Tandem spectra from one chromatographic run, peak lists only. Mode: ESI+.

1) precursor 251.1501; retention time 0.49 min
    53.0296; 56
    54.0244; 611
    55.0317; 419
    55.9256; 28
    56.0412; 503
    64.9567; 73
    66.0212; 162
    70.0542; 43
    77.0295; 42
    79.0413; 159
    81.0298; 652
    82.0402; 579
    83.0467; 999
    85.0278; 75
    92.0057; 73
    93.0305; 489
    94.0379; 21
    96.0458; 38
    106.0474; 117
    108.0601; 110
    110.0517; 216
    111.0387; 77
    120.0304; 35
    131.0378; 21
    134.0658; 43

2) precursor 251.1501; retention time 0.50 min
    54.0280; 115
    55.0331; 338
    56.0421; 668
    57.0449; 215
    62.9186; 63
    65.0313; 63
    66.0204; 41
    68.0263; 88
    69.0344; 210
    69.0604; 156
    70.0570; 77
    80.8688; 38
    81.0357; 652
    82.0428; 999
    83.0507; 511
    84.0463; 32
    93.0340; 534
    94.0252; 249
    97.0224; 36
    118.0475; 110
    119.0478; 64
    131.0391; 80
    132.0377; 107
    146.9577; 37

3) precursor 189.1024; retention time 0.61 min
    51.0139; 734
    52.0195; 209
    53.0279; 155
    54.0247; 342
    55.0105; 202
    56.0365; 27
    63.0116; 29
    65.0267; 62
    68.0362; 97
    72.9224; 52
    76.0121; 31
    77.0249; 999
    78.0208; 154
    78.0289; 105
    79.0155; 118
    79.0450; 65
    81.0329; 70
    89.0229; 105
    90.0245; 115
    91.0255; 24
    93.0275; 32
    95.0411; 91
    104.0263; 33
    105.0255; 80
    106.0419; 56
    107.0234; 59
    108.0630; 34
    117.0401; 108
    118.0316; 26
    120.0337; 37
    130.0391; 91
    132.0548; 45
    143.0311; 68
    146.0334; 64
    155.0346; 63
    156.0373; 20

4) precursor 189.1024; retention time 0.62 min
    51.0151; 999
    52.0078; 55
    52.0200; 31
    53.0304; 323
    54.0241; 86
    55.0099; 108
    55.0263; 20
    63.0105; 124
    77.0266; 788
    78.0280; 217
    79.0038; 108
    79.0266; 31
    80.0322; 201
    81.0400; 25
    93.0265; 190
    94.0531; 91
    106.0513; 52
    107.0320; 139
    136.0676; 52

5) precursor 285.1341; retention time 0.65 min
    52.0384; 140
    53.0479; 52
    54.0418; 79
    55.0518; 279
    56.0590; 931
    57.0599; 61
    66.0447; 601
    68.0596; 171
    68.9772; 166
    69.0575; 142
    77.0513; 602
    78.0532; 100
    80.9806; 88
    81.0586; 999
    82.0674; 985
    83.0752; 972
    84.0712; 41
    85.0490; 149
    91.0712; 297
    93.0608; 582
    103.0717; 290
    108.0039; 70
    110.0873; 41
    113.0533; 40
    114.0599; 101
    117.0776; 47
    118.0600; 157
    118.0825; 46
    120.0983; 125
    128.0852; 138
    130.0864; 249
    141.0893; 65
    189.0472; 37

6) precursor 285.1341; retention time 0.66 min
    51.0332; 62
    52.0363; 93
    54.0454; 337
    55.0508; 123
    56.0601; 999
    56.9536; 80
    57.0606; 40
    66.0443; 126
    67.9915; 92
    69.0552; 122
    72.9482; 58
    77.0535; 667
    78.0574; 66
    81.0599; 430
    82.0675; 490
    83.0767; 748
    84.0626; 34
    91.0712; 206
    93.0600; 404
    93.0850; 90
    94.0928; 67
    95.0391; 37
    103.0732; 215
    106.9725; 46
    108.0890; 56
    110.0922; 133
    118.0912; 69
    120.1017; 71
    121.0775; 39
    130.0887; 166
    132.1047; 64
    133.1138; 60
    145.1022; 39
    152.0179; 39
    170.1151; 83
    187.0898; 39

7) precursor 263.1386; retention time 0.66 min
    53.0366; 55
    53.0479; 98
    54.0428; 102
    55.0365; 23
    55.9448; 21
    56.0543; 31
    57.0439; 24
    60.9976; 21
    61.0407; 30
    65.0500; 298
    66.0511; 51
    67.0541; 101
    67.9938; 21
    68.0473; 45
    68.0600; 67
    79.9952; 25
    80.0638; 132
    80.9805; 24
    81.0612; 39
    81.0713; 39
    84.0790; 38
    91.0711; 999
    92.0741; 29
    93.0631; 95
    94.0686; 72
    95.0775; 23
    103.0672; 25
    106.0728; 37
    107.0794; 85
    108.0847; 22
    116.0705; 32
    119.0841; 44
    124.0832; 24
    132.1063; 27
    143.0971; 31
    170.1022; 23

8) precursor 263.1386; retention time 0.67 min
    51.0330; 44
    53.0483; 146
    55.0502; 64
    61.0176; 51
    63.0011; 39
    65.0504; 195
    66.0454; 45
    67.0546; 371
    77.0530; 67
    79.0550; 40
    79.0698; 61
    80.0631; 127
    82.0777; 88
    83.9864; 35
    89.0539; 38
    91.0708; 999
    92.0737; 90
    93.0622; 57
    94.0726; 107
    107.0852; 61
    116.0727; 33
    117.0864; 59
    118.0873; 25
    119.0846; 32
    127.0795; 58
    132.1056; 30
    133.0936; 27
    142.0880; 35
    161.0592; 23
    198.1490; 33

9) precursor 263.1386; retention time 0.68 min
    53.0503; 31
    54.0442; 238
    55.0639; 26
    55.9433; 184
    55.9909; 113
    65.0500; 237
    65.9779; 79
    66.0534; 32
    66.9950; 61
    67.0533; 263
    67.9909; 87
    69.0578; 67
    80.0652; 209
    81.0592; 124
    81.9773; 48
    83.0490; 80
    91.0716; 999
    92.0730; 85
    93.0601; 81
    94.0689; 111
    94.0807; 60
    105.0602; 31
    107.0755; 38
    117.0775; 54
    119.0581; 27
    119.0774; 39
    130.0858; 68
    132.0974; 57
    141.0936; 57
    143.0836; 52
    143.0973; 89
    158.1096; 79
    185.1345; 32

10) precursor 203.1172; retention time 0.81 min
    51.0112; 284
    52.9921; 29
    53.0275; 160
    54.0280; 72
    58.0478; 30
    62.0009; 42
    63.0094; 106
    65.0257; 999
    66.0263; 234
    67.0272; 176
    68.0380; 67
    68.9820; 37
    75.0091; 36
    76.0129; 30
    77.0222; 413
    78.0154; 45
    78.0332; 72
    79.0392; 108
    81.0271; 35
    83.0471; 46
    85.9901; 94
    89.0176; 82
    90.0130; 63
    90.0316; 108
    90.8806; 31
    91.0347; 320
    94.0313; 74
    102.0221; 32
    108.0451; 33
    116.0322; 46
    117.0309; 45
    118.0275; 62
    120.0151; 55
    120.0550; 36
    142.0377; 30
    143.0280; 30

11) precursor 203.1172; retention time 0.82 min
    51.0118; 233
    52.0074; 69
    52.0175; 52
    53.0276; 174
    54.0221; 359
    55.0186; 49
    60.9732; 45
    62.0028; 74
    63.0077; 219
    64.0039; 30
    65.0249; 999
    66.0276; 113
    67.0268; 234
    68.0353; 136
    74.0004; 67
    77.0225; 607
    78.0150; 43
    80.0326; 65
    83.0428; 77
    91.0352; 603
    92.0299; 44
    93.0142; 48
    94.0074; 55
    94.0199; 77
    95.0392; 81
    98.8885; 31
    102.0219; 66
    103.0265; 35
    104.0244; 76
    120.0287; 29
    130.0437; 43
    132.0393; 117
    133.0322; 50
    143.0269; 41

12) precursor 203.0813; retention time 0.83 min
    50.0224; 45
    51.0327; 182
    53.0120; 48
    53.0502; 59
    54.0428; 138
    55.0309; 27
    55.0393; 29
    56.0595; 64
    62.0322; 22
    63.0352; 74
    65.0504; 999
    66.0551; 62
    67.0386; 24
    67.0551; 128
    75.0354; 55
    77.0520; 198
    78.0463; 50
    78.0591; 63
    80.0645; 29
    89.0526; 35
    91.0710; 150
    92.0767; 90
    93.0730; 76
    95.0749; 34
    104.0686; 21
    105.0742; 26
    120.0759; 22
    130.0904; 33

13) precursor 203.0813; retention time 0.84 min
    51.0315; 123
    53.0131; 36
    53.0231; 45
    54.0431; 109
    55.0375; 68
    56.0606; 58
    61.0225; 27
    65.0503; 999
    66.0528; 211
    67.0524; 40
    77.0528; 397
    78.0607; 58
    80.0655; 29
    83.0761; 66
    91.0692; 63
    93.0510; 77
    107.0684; 33
    119.0780; 85
    122.0508; 57

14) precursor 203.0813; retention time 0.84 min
    53.0134; 225
    53.0495; 88
    54.0436; 58
    56.0601; 78
    63.0358; 65
    65.0512; 999
    66.0530; 194
    68.0247; 53
    68.0635; 79
    74.0265; 36
    77.0550; 106
    78.0613; 62
    79.0498; 86
    80.0649; 123
    89.0578; 24
    91.0701; 142
    93.0512; 82
    115.0781; 53
    134.1135; 75

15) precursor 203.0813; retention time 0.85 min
    51.0320; 301
    53.0233; 62
    54.0135; 35
    54.0233; 34
    54.0408; 80
    55.0488; 36
    56.0596; 122
    65.0500; 999
    66.0568; 88
    67.0532; 34
    68.0643; 47
    74.0264; 54
    77.0524; 312
    83.0776; 94
    90.0605; 147
    91.0704; 80
    93.0604; 65
    102.0656; 100
    118.0863; 55
    130.0864; 48
    146.0905; 32
    176.0920; 53

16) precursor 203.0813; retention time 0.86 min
    51.0326; 290
    53.0471; 88
    56.0594; 492
    60.9957; 88
    63.0314; 34
    65.0503; 999
    66.0569; 167
    67.0523; 38
    68.0590; 75
    75.0399; 40
    77.0528; 661
    78.0471; 54
    81.0591; 51
    83.0763; 48
    91.0694; 46
    118.0834; 30
    145.1019; 56

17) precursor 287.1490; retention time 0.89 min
    52.0214; 42
    53.0141; 59
    54.0272; 888
    55.0215; 92
    55.0336; 421
    68.0396; 68
    77.0285; 269
    78.0222; 57
    80.0369; 55
    81.0336; 999
    82.0386; 171
    94.9936; 40
    101.0251; 89
    103.0393; 195
    104.0386; 95
    105.0298; 44
    106.0346; 45
    115.0380; 261
    119.0436; 40
    123.0406; 41
    127.0332; 128
    128.0420; 53
    130.0485; 47
    140.0308; 102
    141.0334; 59
    142.0417; 85
    154.0417; 207
    167.0378; 96
    168.0451; 65
    169.0484; 243
    181.0518; 311
    182.0575; 117
    188.8803; 50
    197.0368; 77
    205.0486; 62
    206.0812; 41

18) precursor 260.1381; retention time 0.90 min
    51.0141; 543
    52.0224; 279
    54.0359; 156
    55.0332; 323
    65.0291; 128
    67.0478; 125
    68.0388; 251
    70.0541; 624
    77.0280; 999
    78.0229; 318
    79.0408; 177
    80.0383; 184
    86.0480; 150
    89.0258; 154
    91.0407; 282
    92.0442; 161
    94.0513; 210
    95.0560; 198
    103.0397; 193
    106.0501; 135
    107.0357; 228
    107.0511; 160
    113.0195; 177
    115.0377; 168
    127.0342; 154
    130.0495; 238
    131.0506; 326
    132.0243; 147
    135.0719; 216
    140.0264; 160
    142.0309; 270
    143.0369; 133
    145.0513; 228
    182.0484; 162
    183.0524; 192
    187.0800; 137

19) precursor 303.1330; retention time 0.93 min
    53.0289; 32
    56.9299; 32
    61.0198; 91
    65.0273; 34
    81.0301; 57
    89.0209; 146
    91.0374; 271
    104.0260; 47
    107.0478; 35
    114.0070; 70
    115.0327; 999
    116.0218; 36
    116.0367; 62
    132.0401; 62
    136.0228; 43
    140.0226; 306
    141.0268; 72
    142.0365; 52
    153.0241; 53
    154.0368; 107
    167.0383; 117
    168.0392; 72
    169.0438; 61
    171.0594; 36
    178.0311; 42
    179.0363; 45
    181.0451; 63
    182.0470; 48
    193.0398; 89
    194.0430; 45
    195.0542; 218
    196.0543; 84
    205.0331; 124
    206.0431; 269
    207.0486; 96
    219.0503; 48

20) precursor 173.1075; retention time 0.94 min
    51.0122; 175
    55.0341; 55
    63.0110; 140
    64.0147; 64
    65.0276; 999
    77.0256; 23
    81.0261; 50
    89.0249; 59
    91.0378; 220
    92.0372; 48
    95.0423; 23
    103.0307; 68

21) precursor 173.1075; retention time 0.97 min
    51.0154; 117
    54.0247; 175
    63.0110; 227
    65.0288; 999
    66.0320; 92
    68.0397; 92
    77.0269; 96
    90.0284; 38
    91.0411; 200
    104.0282; 54

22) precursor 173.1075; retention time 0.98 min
    50.0091; 89
    51.0166; 113
    52.0234; 179
    54.0256; 82
    62.0042; 28
    63.0143; 81
    65.0306; 999
    67.0320; 129
    77.0262; 80
    79.0300; 87
    81.0338; 102
    89.0268; 53
    91.0427; 88
    93.0491; 28
    95.0504; 65

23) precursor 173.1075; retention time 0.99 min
    51.0166; 151
    54.0238; 105
    55.0119; 134
    62.0089; 267
    63.0124; 193
    64.0206; 64
    65.0310; 999
    77.0278; 325
    88.0205; 109
    89.0275; 145
    91.0446; 145
    91.9549; 39
    92.0349; 108
    93.0331; 50
    95.0450; 80

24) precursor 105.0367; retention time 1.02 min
    50.0090; 999
    51.0167; 222
    72.9988; 30
    74.0053; 105

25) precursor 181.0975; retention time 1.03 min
    50.0080; 187
    51.0164; 639
    54.0284; 101
    57.9795; 51
    60.9976; 51
    63.0167; 286
    68.0381; 72
    70.0568; 999
    74.0063; 104
    75.0153; 194
    76.0223; 27
    77.0290; 546
    87.0152; 126
    88.0199; 92
    89.0282; 95
    98.0009; 51
    100.0186; 64
    101.0221; 77
    102.0338; 196
    115.0244; 80
    121.0624; 71
    126.0308; 298
    127.0408; 52
    128.0517; 100
    130.0491; 115
    132.0501; 53
    140.0258; 44
    152.0387; 43

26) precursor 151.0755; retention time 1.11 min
    50.0092; 551
    51.0157; 999
    52.0124; 254
    53.0332; 382
    62.0053; 115
    63.0150; 162
    65.0293; 382
    66.0361; 196
    74.0029; 57
    77.0273; 711
    78.0293; 389
    79.0077; 103
    79.0294; 157
    79.0448; 282
    80.0374; 222
    85.9999; 169
    93.0424; 170
    102.0367; 145

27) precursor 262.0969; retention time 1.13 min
    55.0325; 123
    55.9246; 104
    63.0109; 132
    69.0442; 159
    70.9285; 177
    76.0180; 134
    77.0236; 121
    88.0134; 124
    97.0218; 125
    101.0272; 147
    102.0161; 100
    102.0304; 129
    113.0225; 165
    114.0289; 175
    115.0361; 336
    139.0316; 695
    140.0264; 388
    163.0308; 278
    164.0221; 524
    166.0341; 119
    167.0379; 153
    168.0467; 144
    177.0262; 108
    188.0199; 208
    189.0267; 213
    190.0350; 999
    191.0429; 383
    192.0384; 411
    215.0283; 104
    216.0330; 576
    217.0370; 469
    218.0471; 322
    218.0698; 112
    219.0510; 185
    241.0166; 104
    243.0343; 191

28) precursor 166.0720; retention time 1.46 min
    51.0096; 999
    51.9921; 689
    52.0039; 482
    52.9996; 458
    54.0046; 272
    55.0158; 462
    57.0306; 443
    61.9989; 684
    63.0067; 664
    66.0267; 99
    67.0244; 212
    68.9655; 167
    77.0161; 245
    78.0135; 81
    89.0153; 637
    94.0186; 273
    95.0316; 43
    96.0183; 260
    108.0372; 260
    113.0089; 486
    140.0069; 73

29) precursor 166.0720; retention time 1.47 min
    50.0248; 163
    51.0334; 462
    52.0144; 231
    52.0278; 75
    52.0365; 269
    53.0228; 564
    53.0463; 88
    54.0427; 109
    57.0551; 205
    58.0417; 182
    61.0205; 277
    61.0904; 64
    63.0355; 627
    65.0238; 121
    65.0496; 999
    65.9866; 32
    67.0526; 89
    71.0063; 103
    74.0296; 47
    75.0400; 177
    78.0219; 318
    78.0457; 175
    81.0568; 201
    86.0278; 158
    87.0360; 362
    89.0530; 225
    97.0271; 120
    107.0816; 59
    114.0590; 64
    114.0678; 116
    115.0745; 200
    140.0772; 145

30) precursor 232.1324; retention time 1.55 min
    51.0331; 113
    52.0354; 81
    53.0481; 156
    55.0646; 168
    58.0508; 38
    63.0327; 92
    65.0495; 100
    66.0532; 32
    67.0530; 105
    69.0549; 26
    76.0441; 53
    77.0524; 999
    78.0586; 105
    80.0621; 61
    84.0955; 44
    89.0561; 97
    91.0701; 390
    92.0767; 53
    101.0566; 127
    103.0727; 122
    115.0744; 252
    116.0785; 53
    126.0493; 74
    127.0796; 89
    128.0840; 327
    129.0919; 64
    133.0738; 42
    139.0784; 71
    141.0909; 48
    142.0931; 27
    146.0894; 30
    152.0740; 26
    154.0886; 29
    156.1079; 25
    161.1331; 41
    205.1156; 105

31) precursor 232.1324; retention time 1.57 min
    51.0319; 272
    53.0454; 51
    54.0458; 65
    55.0624; 129
    56.0588; 86
    65.0490; 336
    67.0427; 148
    68.0612; 71
    75.0393; 77
    77.0522; 999
    78.0568; 198
    79.0689; 165
    80.0400; 72
    80.0635; 152
    89.0518; 103
    90.0662; 70
    91.0702; 412
    101.0557; 129
    102.0617; 86
    103.0717; 120
    114.0610; 70
    115.0751; 266
    127.0793; 59
    128.0747; 115
    128.0858; 84
    129.0901; 157
    130.0904; 54
    131.0943; 148
    134.0888; 84
    141.0806; 72
    141.0931; 88
    146.1202; 67
    150.0704; 101
    152.0873; 213
    153.0809; 71
    163.1595; 100

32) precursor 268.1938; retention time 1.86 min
    51.0182; 67
    52.0225; 44
    53.0329; 113
    65.0303; 219
    66.0389; 271
    77.0302; 268
    80.0404; 225
    81.0473; 45
    89.0272; 42
    90.0315; 40
    91.0434; 299
    92.0370; 57
    93.0484; 140
    104.0362; 98
    106.0537; 126
    107.0486; 139
    115.0401; 94
    117.0444; 147
    118.0515; 638
    120.0608; 46
    127.0392; 102
    128.0475; 163
    129.0561; 120
    133.0611; 41
    139.0391; 74
    140.0391; 111
    141.0520; 98
    143.0535; 46
    154.0497; 93
    166.0468; 262
    167.0544; 999
    168.0610; 646
    169.0650; 106
    181.0551; 85
    182.0728; 179
    183.0718; 134

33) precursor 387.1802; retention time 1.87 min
    55.0122; 21
    65.0335; 22
    77.0301; 456
    78.0344; 36
    79.0448; 505
    80.0476; 25
    85.0185; 26
    91.0445; 69
    103.0430; 171
    104.0450; 21
    105.0585; 999
    106.0621; 81

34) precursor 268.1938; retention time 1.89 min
    51.0174; 196
    65.0307; 186
    66.0386; 321
    67.0321; 64
    77.0299; 543
    79.0331; 92
    79.0434; 190
    80.0418; 465
    90.0194; 97
    91.0298; 143
    91.0440; 150
    92.0376; 364
    93.0447; 98
    94.0464; 61
    102.0186; 113
    106.0551; 188
    107.0488; 277
    115.0446; 149
    117.0427; 430
    118.0509; 463
    119.0546; 188
    128.0333; 304
    128.0447; 275
    129.0540; 156
    140.0334; 216
    141.0519; 173
    142.0482; 83
    154.0470; 90
    155.0585; 128
    166.0488; 266
    167.0542; 999
    168.0609; 723
    169.0587; 181
    181.0608; 101
    182.0671; 137
    183.0718; 163

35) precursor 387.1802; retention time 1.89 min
    65.0290; 21
    77.0297; 367
    78.0338; 25
    79.0444; 456
    80.0475; 24
    91.0435; 57
    103.0421; 210
    104.0501; 30
    105.0569; 999
    106.0609; 113
    299.7950; 22

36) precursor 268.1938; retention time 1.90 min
    53.0306; 139
    55.0471; 131
    63.0111; 79
    64.0213; 77
    65.0277; 94
    66.0346; 290
    69.0245; 55
    77.0255; 424
    80.0364; 174
    81.0420; 122
    85.0368; 57
    89.0271; 79
    90.0315; 60
    91.0400; 533
    92.0483; 90
    107.0471; 231
    112.9837; 61
    115.0366; 156
    117.0397; 189
    118.0516; 300
    119.0529; 107
    128.0427; 296
    129.0488; 126
    132.0500; 72
    140.0395; 59
    141.0453; 152
    143.0488; 103
    151.0304; 65
    156.0597; 69
    166.0368; 137
    167.0466; 999
    168.0559; 180
    169.0587; 124
    181.0534; 103
    182.0519; 233
    183.0556; 97

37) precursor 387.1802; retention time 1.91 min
    51.0158; 26
    65.0309; 24
    77.0291; 440
    78.0334; 29
    79.0443; 367
    91.0429; 141
    93.0572; 24
    103.0415; 255
    104.0436; 27
    105.0577; 999
    106.0611; 107

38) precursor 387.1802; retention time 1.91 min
    51.0170; 45
    65.0312; 49
    77.0298; 423
    78.0309; 33
    79.0444; 404
    91.0426; 57
    92.0446; 20
    103.0433; 301
    104.0457; 25
    105.0571; 999
    106.0582; 144
    119.0321; 36

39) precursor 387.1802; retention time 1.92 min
    51.0153; 27
    53.0321; 43
    77.0297; 597
    78.0326; 43
    79.0456; 501
    80.0489; 28
    91.0433; 92
    93.0583; 62
    103.0420; 295
    104.0478; 23
    105.0587; 999
    106.0610; 97

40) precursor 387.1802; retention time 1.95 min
    53.0323; 31
    55.0473; 31
    65.0303; 48
    69.0251; 24
    77.0293; 360
    78.0323; 62
    79.0448; 395
    80.0496; 23
    91.0418; 82
    93.0604; 49
    96.9973; 23
    103.0417; 143
    104.0447; 26
    105.0584; 999
    106.0590; 160

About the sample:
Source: Antarctic bacteria
Instrument: Agilent QTOF
Medium: YES
Study: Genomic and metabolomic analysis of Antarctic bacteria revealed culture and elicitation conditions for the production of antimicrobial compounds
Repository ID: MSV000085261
